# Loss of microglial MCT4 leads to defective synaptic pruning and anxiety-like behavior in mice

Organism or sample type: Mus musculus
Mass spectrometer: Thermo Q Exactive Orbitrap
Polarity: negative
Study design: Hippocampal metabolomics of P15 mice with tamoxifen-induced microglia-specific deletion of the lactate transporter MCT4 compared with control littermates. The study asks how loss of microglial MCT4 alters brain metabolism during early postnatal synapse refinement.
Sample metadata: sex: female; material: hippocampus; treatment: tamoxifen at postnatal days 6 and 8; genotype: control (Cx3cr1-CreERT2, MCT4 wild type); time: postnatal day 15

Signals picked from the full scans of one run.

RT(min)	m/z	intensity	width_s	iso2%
2.53	746.513	5.2e4	23	-
2.53	772.528	3.1e4	26	-
2.53	528.272	2.8e4	3	-
2.53	361.278	2.3e4	49	-
2.53	116.933	7.3e3	4	-
2.53	209.057	6.8e3	12	-
2.53	844.606	6.3e3	36	-
2.53	393.286	6.2e3	35	-
2.53	156.990	5.8e3	25	-
2.53	777.549	5.3e3	28	-
2.53	111.007	4.6e3	13	-
2.53	189.041	4.4e3	3	-
2.54	104.024	2.9e4	12	-
2.54	66.008	2.2e4	13	-
2.54	102.008	1.7e4	11	-
2.54	103.016	1.7e4	5	-
2.54	119.035	1.6e4	4	-
2.54	742.539	8.2e3	25	-
2.54	79.016	7.2e3	10	-
2.54	93.019	6.9e3	10	-
2.54	148.062	6.1e3	3	-
2.54	835.532	5.5e3	30	-
2.54	134.054	5.0e3	8	-
2.54	201.088	4.7e3	4	-
2.54	213.076	4.7e3	25	-
2.54	241.073	3.8e3	10	-
2.54	85.003	3.6e3	9	-
2.54	216.088	3.5e3	5	-
2.56	399.220	5.5e4	2	-
2.56	557.496	4.7e4	2	-
2.56	114.018	6.5e3	6	-
2.56	164.020	6.4e3	20	-
2.56	882.528	5.9e3	35	-
2.56	159.938	5.0e3	16	-
2.56	146.023	4.6e3	10	-
2.56	121.059	3.8e3	5	-
2.56	127.896	3.8e3	10	-
2.56	90.008	9.7e4	8	-
2.56	69.008	2.2e4	8	-
2.56	125.899	8.1e3	7	-
2.57	120.019	8.4e4	6	-
2.57	147.030	8.0e4	6	-
2.57	141.019	6.2e4	2	-
2.57	116.024	4.1e4	8	-
2.57	145.014	3.6e4	2	-
2.57	117.019	3.3e4	7	-
2.57	144.019	3.2e4	2	-
2.57	132.019	3.1e4	6	-
2.57	155.035	2.9e4	2	-
2.57	143.035	2.9e4	2	-
2.57	133.014	2.5e4	7	-
2.57	146.035	2.5e4	2	-
2.57	156.030	2.3e4	4	-
2.57	119.024	2.2e4	7	-
2.57	161.046	2.2e4	9	-
2.57	142.015	2.1e4	2	-
2.57	158.046	2.1e4	9	-
2.57	168.030	1.5e4	4	-
2.57	140.024	1.4e4	4	-
2.57	123.030	1.3e4	8	-
2.57	119.035	1.2e4	2	-
2.57	144.043	1.2e4	4	-
2.57	198.041	1.2e4	2	-
2.57	131.011	9.6e3	5	-
2.57	132.030	9.5e3	17	-
2.57	185.046	9.1e3	15	-
2.57	129.032	8.7e3	5	-
2.57	197.057	8.6e3	16	-
2.57	212.057	7.7e3	9	-
2.57	158.010	7.4e3	18	-
2.57	137.046	6.9e3	12	-
2.57	165.019	4.4e3	5	-
2.58	329.248	4.1e4	2	-
2.58	107.011	1.8e4	9	-
2.58	144.030	9.6e3	15	-
2.58	213.052	8.6e3	13	-
2.58	148.025	5.7e3	7	-
2.59	369.258	3.0e3	3	-
2.60	121.028	4.1e4	2	-
2.60	393.296	4.4e3	9	-
2.60	222.120	3.9e3	3	-
2.60	147.945	3.5e3	3	-
2.60	156.997	3.3e3	3	-
2.61	124.014	7.4e4	4	-
2.61	108.019	6.7e4	4	-
2.61	141.019	4.1e4	2	-
2.61	159.030	3.8e4	2	-
2.61	118.003	3.6e4	5	-
2.61	117.019	3.5e4	4	-
2.61	100.998	2.9e4	13	-
2.61	132.019	2.8e4	5	-
2.61	161.046	2.7e4	5	-
2.61	133.014	2.7e4	2	-
2.61	163.025	1.7e4	12	-
2.61	138.030	1.4e4	4	-
2.61	146.046	1.4e4	8	-
2.61	151.025	8.8e3	10	-
2.61	82.016	6.5e3	10	-
2.61	190.036	5.6e3	10	-
2.61	185.057	5.3e3	12	-
2.61	93.027	4.8e3	10	-
2.61	389.521	2.8e3	5	-
2.62	583.512	3.3e4	3	-
2.62	349.204	1.1e4	3	-
2.62	169.086	5.3e3	27	-
2.62	301.129	3.6e3	18	-
2.62	743.541	3.4e3	6	-
2.62	773.532	1.5e4	27	-
2.62	236.971	4.8e3	28	-
2.62	425.267	4.7e3	8	-
2.62	155.070	4.6e3	18	-
2.62	390.277	4.4e3	14	-
2.62	135.055	4.1e3	19	-
2.64	90.008	9.5e4	4	-
2.64	99.018	5.7e4	4	-
2.64	97.003	2.3e4	12	-
2.64	239.059	2.1e4	2	-
2.64	103.016	1.4e4	8	-
2.64	797.533	1.3e4	4	-
2.64	500.278	1.2e4	6	-
2.64	424.273	3.6e3	4	-
2.64	642.573	3.2e3	6	-
2.65	365.247	6.6e4	2	-
2.65	390.300	4.0e4	15	-
2.65	609.528	3.3e4	2	-
2.65	375.275	3.2e4	2	-
2.65	390.292	2.7e4	4	-
2.65	842.583	1.3e4	37	-
2.65	311.295	7.1e3	4	-
2.65	751.547	6.4e3	27	-
2.65	172.957	5.7e3	21	-
2.65	330.291	4.5e3	26	-
2.65	160.934	4.5e3	16	-
2.65	283.119	4.2e3	5	-
2.65	451.324	4.1e3	4	-
2.65	716.523	3.5e3	10	-
2.65	597.368	3.0e3	5	-
2.66	135.893	3.6e4	15	-
2.66	121.028	3.4e4	16	-
2.66	132.899	1.8e4	15	-
2.66	137.890	1.3e4	17	-
2.66	768.546	7.4e3	41	-
2.66	469.291	7.1e3	4	-
2.66	792.563	6.1e3	18	-
2.66	539.325	5.7e3	40	-
2.66	315.145	5.0e3	26	-
2.66	375.313	4.9e3	5	-
2.66	259.119	4.7e3	5	-
2.66	764.549	3.9e3	2	-
2.66	201.088	3.6e3	3	-
2.66	701.539	3.2e3	3	-
2.66	225.113	3.2e3	9	-
2.67	180.033	1.4e4	20	-
2.67	834.529	1.0e4	34	-
2.67	390.338	9.6e3	8	-
2.67	389.267	5.7e3	6	-
2.67	789.526	4.2e3	7	-
2.67	509.261	4.0e3	7	-
2.67	116.933	6.2e3	5	-
2.67	612.385	5.9e3	55	-
2.67	137.023	4.6e3	6	-
2.67	116.971	4.2e3	17	-
2.67	111.007	3.9e3	11	-
2.67	156.997	3.7e3	7	-
2.67	273.098	3.1e3	14	-
2.68	415.306	8.3e4	3	-
2.68	391.262	2.4e4	2	-
2.68	582.377	7.0e3	17	-
2.68	466.309	4.5e3	36	-
2.68	331.140	3.9e3	29	-
2.69	108.019	6.4e4	2	-
2.69	93.008	5.4e4	2	-
2.69	99.018	4.9e4	2	-
2.69	116.024	4.8e4	2	-
2.69	69.008	3.5e4	3	-
2.69	117.019	3.3e4	2	-
2.69	119.035	1.3e4	6	-
2.69	128.011	1.0e4	5	-
2.69	125.899	8.6e3	9	-
2.69	106.043	7.8e3	4	-
2.69	166.015	7.1e3	4	-
2.69	162.030	6.0e3	16	-
2.69	183.030	5.7e3	5	-
2.69	216.088	4.2e3	10	-
2.69	115.002	3.7e3	7	-
2.69	204.088	3.7e3	10	-
2.71	142.015	1.4e4	6	-
2.71	183.041	7.2e3	5	-
2.72	605.446	4.2e3	10	-
2.72	375.313	3.7e3	2	-
2.72	313.165	3.4e3	11	-
2.72	221.066	3.2e3	5	-
2.72	283.119	2.8e3	4	-
2.73	571.512	1.1e4	2	-
2.73	235.973	4.5e3	33	-
2.73	451.324	3.0e3	6	-
2.73	221.081	2.9e3	5	-
2.74	134.895	8.9e3	4	-
2.74	81.044	4.5e3	4	-
2.74	240.081	2.7e3	4	-
2.75	747.517	2.6e4	29	-
2.75	243.123	4.2e3	12	-
2.75	743.542	3.8e3	6	-
2.75	389.521	3.1e3	2	-
2.76	93.027	4.0e3	5	-
2.76	462.351	3.9e3	16	-
2.76	287.114	3.2e3	8	-
2.76	298.156	2.9e3	5	-
2.77	267.233	4.7e4	4	-
2.77	415.306	1.6e4	3	-
2.77	119.035	7.5e3	5	-
2.77	802.560	5.2e3	34	-
2.77	891.594	3.5e3	9	-
2.77	185.117	2.8e3	5	-
2.77	345.155	2.8e3	4	-
2.78	116.932	7.7e3	17	-
2.78	125.898	7.2e3	6	-
2.78	389.268	5.9e3	4	-
2.79	143.106	5.1e3	27	-
2.79	207.011	3.1e3	11	-
2.80	93.008	5.0e4	2	-
2.80	552.273	3.4e4	6	-
2.80	118.003	2.5e4	5	-
2.80	97.003	1.7e4	3	-
2.80	103.016	1.1e4	5	-
2.80	580.361	9.3e3	17	-
2.80	79.016	5.2e3	6	-
2.80	106.043	4.9e3	5	-
2.80	240.076	4.7e3	16	-
2.80	838.560	4.3e3	9	-
2.80	136.990	4.2e3	7	-
2.80	271.119	4.0e3	18	-
2.80	359.171	3.8e3	15	-
2.80	818.590	1.1e4	35	-
2.80	125.898	9.2e3	10	-
2.80	257.103	6.8e3	39	-
2.80	199.097	4.7e3	32	-
2.80	134.864	4.3e3	19	-
2.80	481.301	4.1e3	5	-
2.80	213.076	4.0e3	5	-
2.80	152.045	3.6e3	5	-
2.80	176.057	3.2e3	3	-
2.80	187.097	3.1e3	15	-
2.80	101.059	3.0e3	3	-
2.81	305.248	5.2e4	2	-
2.82	156.055	8.3e3	15	-
2.83	155.035	3.2e4	4	-
2.83	159.030	3.1e4	5	-
2.83	133.014	2.7e4	5	-
2.83	143.035	2.7e4	4	-
2.83	145.014	2.6e4	5	-
2.83	119.024	2.3e4	4	-
2.83	146.035	2.2e4	5	-
2.83	182.046	1.8e4	5	-
2.83	157.014	1.2e4	5	-
2.83	184.025	1.1e4	5	-
2.83	140.024	1.1e4	3	-
2.83	198.041	1.0e4	3	-
2.83	129.032	8.3e3	3	-
2.83	160.014	7.1e3	3	-
2.83	209.057	7.1e3	5	-
2.83	160.025	7.0e3	3	-
2.83	169.014	6.1e3	3	-
2.83	819.593	6.0e3	27	-
2.83	223.073	5.9e3	3	-
2.83	487.378	5.8e3	5	-
2.83	158.010	5.7e3	3	-
2.83	185.057	5.7e3	3	-
2.83	154.027	5.7e3	3	-
2.83	148.025	4.2e3	3	-
2.83	156.997	3.4e3	3	-
2.84	890.590	5.9e3	25	-
2.84	793.534	4.2e3	3	-
2.84	391.286	3.9e3	8	-
2.84	485.271	3.8e3	9	-
2.84	369.258	3.6e3	5	-
2.85	841.579	3.6e4	27	-
2.85	390.338	8.1e3	4	-
2.85	134.895	5.2e3	4	-
2.85	375.313	4.8e3	3	-
2.85	80.915	3.5e3	4	-
2.85	87.839	3.1e3	4	-
2.85	199.169	3.0e3	3	-
2.85	803.563	2.8e3	3	-
2.86	812.523	3.6e3	5	-
2.86	341.269	6.8e3	2	-
2.86	764.548	5.3e3	12	-
2.87	115.029	6.0e3	4	-
2.89	85.003	5.8e3	4	-
2.90	116.024	9.2e4	2	-
2.90	99.018	8.5e4	4	-
2.90	141.019	8.0e4	3	-
2.90	124.014	7.9e4	4	-
2.90	117.019	7.4e4	2	-
2.90	118.003	6.2e4	2	-
2.90	159.030	5.9e4	3	-
2.90	104.024	5.7e4	4	-
2.90	132.019	5.4e4	2	-
2.90	69.008	4.8e4	4	-
2.90	145.014	4.8e4	3	-
2.90	143.035	4.8e4	3	-
2.90	155.035	4.7e4	3	-
2.90	133.014	4.2e4	4	-
2.90	94.003	4.1e4	2	-
2.90	170.046	4.1e4	4	-
2.90	144.019	3.9e4	4	-
2.90	161.046	3.9e4	4	-
2.90	80.000	3.8e4	3	-
2.90	146.035	3.7e4	2	-
2.90	95.023	3.6e4	4	-
2.90	119.024	3.6e4	3	-
2.90	102.008	3.5e4	3	-
2.90	100.998	3.4e4	4	-
2.90	97.003	3.4e4	4	-
2.90	156.030	3.3e4	4	-
2.90	66.008	3.3e4	3	-
2.90	89.013	3.2e4	3	-
2.90	103.016	3.1e4	2	-
2.90	107.011	3.0e4	5	-
2.90	142.015	2.8e4	4	-
2.90	142.040	2.7e4	3	-
2.90	182.046	2.7e4	3	-
2.90	65.997	2.6e4	4	-
2.90	186.041	2.6e4	3	-
2.90	123.030	2.5e4	4	-
2.90	146.046	2.4e4	4	-
2.90	130.027	2.3e4	3	-
2.90	174.041	2.3e4	4	-
2.90	158.035	2.3e4	4	-
2.90	123.019	2.2e4	3	-
2.90	168.030	2.2e4	4	-
2.90	133.998	2.1e4	4	-
2.90	138.029	2.1e4	4	-
2.90	169.051	2.1e4	3	-
2.90	171.030	2.0e4	4	-
2.90	121.998	1.9e4	4	-
2.90	136.014	1.9e4	4	-
2.90	163.025	1.8e4	3	-
2.90	157.014	1.8e4	2	-
2.90	196.062	1.8e4	4	-
2.90	148.014	1.8e4	2	-
2.90	131.011	1.7e4	2	-
2.90	198.041	1.7e4	3	-
2.90	93.019	1.7e4	4	-
2.90	150.030	1.6e4	5	-
2.90	172.025	1.6e4	3	-
2.90	132.030	1.6e4	3	-
2.90	167.035	1.6e4	3	-
2.90	144.043	1.5e4	4	-
2.90	121.003	1.5e4	2	-
2.90	140.024	1.4e4	3	-
2.90	169.014	1.4e4	3	-
2.90	183.030	1.4e4	6	-
2.90	135.019	1.3e4	5	-
2.90	144.030	1.3e4	3	-
2.90	129.032	1.2e4	2	-
2.90	185.046	1.2e4	4	-
2.90	160.014	1.2e4	2	-
2.90	175.025	1.2e4	3	-
2.90	104.011	1.1e4	4	-
2.90	158.010	1.1e4	3	-
2.90	149.009	1.1e4	4	-
2.90	212.057	1.1e4	3	-
2.90	114.008	1.0e4	4	-
2.90	146.022	1.0e4	7	-
2.90	194.046	1.0e4	2	-
2.90	128.024	1.0e4	4	-
2.90	132.006	9.8e3	2	-
2.90	181.051	9.7e3	7	-
2.90	213.052	9.7e3	3	-
2.90	209.057	9.7e3	3	-
2.90	162.030	9.7e3	6	-
2.90	183.041	9.6e3	8	-
2.90	162.041	9.5e3	3	-
2.90	161.009	9.4e3	3	-
2.90	148.025	8.8e3	2	-
2.90	82.016	8.4e3	4	-
2.90	190.036	8.0e3	3	-
2.90	202.036	7.6e3	3	-
2.90	109.998	7.6e3	4	-
2.90	155.022	7.6e3	3	-
2.90	145.027	7.5e3	2	-
2.90	199.037	7.5e3	3	-
2.90	221.057	7.5e3	2	-
2.90	185.057	7.1e3	5	-
2.90	170.010	6.8e3	2	-
2.90	225.052	6.7e3	4	-
2.90	556.304	6.2e3	3	-
2.90	119.043	6.0e3	6	-
2.90	197.082	5.8e3	6	-
2.90	227.068	5.8e3	3	-
2.90	208.062	5.8e3	2	-
2.90	211.037	5.8e3	3	-
2.90	119.047	5.5e3	5	-
2.90	197.046	4.8e3	3	-
2.90	156.005	4.3e3	4	-
2.90	224.093	4.0e3	2	-
2.90	113.034	3.9e3	4	-
2.91	868.598	6.3e3	35	-
2.91	207.042	5.9e3	4	-
